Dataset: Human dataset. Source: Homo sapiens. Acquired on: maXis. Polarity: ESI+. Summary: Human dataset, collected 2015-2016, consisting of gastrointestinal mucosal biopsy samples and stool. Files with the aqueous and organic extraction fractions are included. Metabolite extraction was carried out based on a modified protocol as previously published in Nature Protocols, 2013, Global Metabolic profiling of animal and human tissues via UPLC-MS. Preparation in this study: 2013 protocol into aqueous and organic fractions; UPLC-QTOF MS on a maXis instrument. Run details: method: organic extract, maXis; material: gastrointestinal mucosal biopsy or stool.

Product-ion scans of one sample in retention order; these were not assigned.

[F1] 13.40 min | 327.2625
109.1052 0.130
162.9464 0.121
192.8869 0.130
199.1404 0.123
205.1756 0.121
210.9023 0.136
222.8872 0.234
229.1029 0.134
232.8915 0.138
247.9057 0.128
251.9912 0.145
261.9262 0.160
271.2801 0.143
283.2350 0.138
300.2472 0.151
307.1721 0.157
325.2432 0.128
327.2631 1.000

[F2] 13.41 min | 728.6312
99.0020 0.166
109.1101 0.131
126.1473 0.135
137.1544 0.135
173.1812 0.129
221.2521 0.191
263.2653 0.218
294.3551 0.187
307.3340 0.139
337.3103 1.000
338.3062 0.401
339.3248 0.952
340.3254 0.403
363.3192 0.143
390.3075 0.150
392.3280 0.328
587.6006 0.179
682.0141 0.133

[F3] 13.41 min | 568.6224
155.1207 0.126
208.2238 0.107
237.2632 0.132
252.2905 0.228
253.3024 0.126
264.2955 1.000
265.3008 0.225
266.3103 0.365
267.3088 0.160
282.3065 0.185
284.3257 0.728
285.3259 0.146
300.2644 0.107
310.3531 0.142
317.2985 0.112
550.6100 0.237
551.6104 0.268
568.6162 0.175

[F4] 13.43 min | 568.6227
236.2642 0.327
252.2902 0.134
255.2872 0.142
264.2975 1.000
265.2994 0.243
266.3112 0.169
282.3081 0.140
283.2897 0.113
284.3218 0.604
285.3273 0.219
288.8904 0.118
300.3237 0.164
302.3280 0.122
312.3491 0.169
434.3710 0.127
550.6067 0.331
551.6144 0.107
568.6224 0.181

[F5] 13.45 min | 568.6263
97.1087 0.095
125.1516 0.115
225.2712 0.095
252.2923 0.283
264.2943 0.527
265.2971 0.171
266.3166 0.182
282.3087 0.413
284.3246 1.000
285.3312 0.122
300.3211 0.101
301.3184 0.103
314.3846 0.098
532.6060 0.151
550.6082 0.373
551.6233 0.153
552.6330 0.133
565.3929 0.103

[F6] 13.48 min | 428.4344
119.1022 0.054
135.0908 0.065
137.1479 0.065
203.0905 0.056
207.1617 0.065
213.0773 0.066
216.0327 0.055
224.1302 0.053
230.1468 0.064
242.9767 0.068
246.0758 0.064
253.9903 0.061
273.0585 0.055
273.1735 0.102
283.2795 0.053
374.3036 0.063
425.3953 0.075
428.4348 1.000

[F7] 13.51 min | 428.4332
100.0835 0.061
124.1024 0.067
182.1076 0.058
200.1527 0.057
226.0455 0.064
240.1966 0.061
246.2106 0.090
299.1935 0.059
304.3411 0.073
325.3570 0.065
338.3713 0.057
357.2770 0.057
369.2337 0.063
370.3423 0.063
388.1015 0.069
414.4106 0.056
426.4191 0.056
428.4341 1.000

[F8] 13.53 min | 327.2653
107.0931 0.105
187.8885 0.119
194.8899 0.108
195.0981 0.110
202.8905 0.145
203.8884 0.208
215.9154 0.110
220.8988 0.166
223.8785 0.101
228.9243 0.129
233.9230 0.112
243.9132 0.103
249.1896 0.106
254.1469 0.101
266.2507 0.103
283.2415 0.108
284.3271 0.112
327.2655 1.000

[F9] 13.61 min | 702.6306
77.0735 0.110
107.1029 0.147
153.0786 0.140
153.1450 0.121
247.2720 0.133
255.2164 0.123
258.2966 0.138
279.3062 0.182
280.3073 0.147
308.3509 0.165
314.3242 0.124
337.3220 0.117
339.3336 1.000
340.3315 0.177
561.5984 0.144
563.6136 0.184
564.6216 0.123
645.4548 0.140

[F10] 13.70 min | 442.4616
121.1162 0.129
135.0944 0.100
148.0502 0.117
163.0909 0.098
170.0510 0.104
174.9935 0.098
199.0999 0.091
245.1975 0.093
256.0001 0.087
258.1323 0.093
258.2139 0.091
262.2462 0.093
267.3117 0.109
309.7299 0.098
337.9736 0.115
395.2829 0.091
422.4065 0.086
442.4603 1.000

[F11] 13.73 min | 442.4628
97.1156 0.123
111.0590 0.146
173.1242 0.127
181.1883 0.084
185.0673 0.138
187.0956 0.131
189.0667 0.084
207.1364 0.117
235.1557 0.105
267.1534 0.088
277.0956 0.099
282.0647 0.115
299.1869 0.094
350.2799 0.096
351.0021 0.090
376.0552 0.125
395.1341 0.103
442.4643 1.000

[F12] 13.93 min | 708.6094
291.2686 0.036
383.1924 0.060
439.2643 0.242
440.2651 0.033
495.3351 0.715
495.4212 0.032
496.3371 0.315
497.3372 0.069
551.4044 1.000
552.4082 0.364
553.4130 0.108
607.4757 0.925
608.4763 0.418
608.5580 0.036
609.4869 0.105
663.5453 0.816
664.5474 0.299
665.5549 0.095
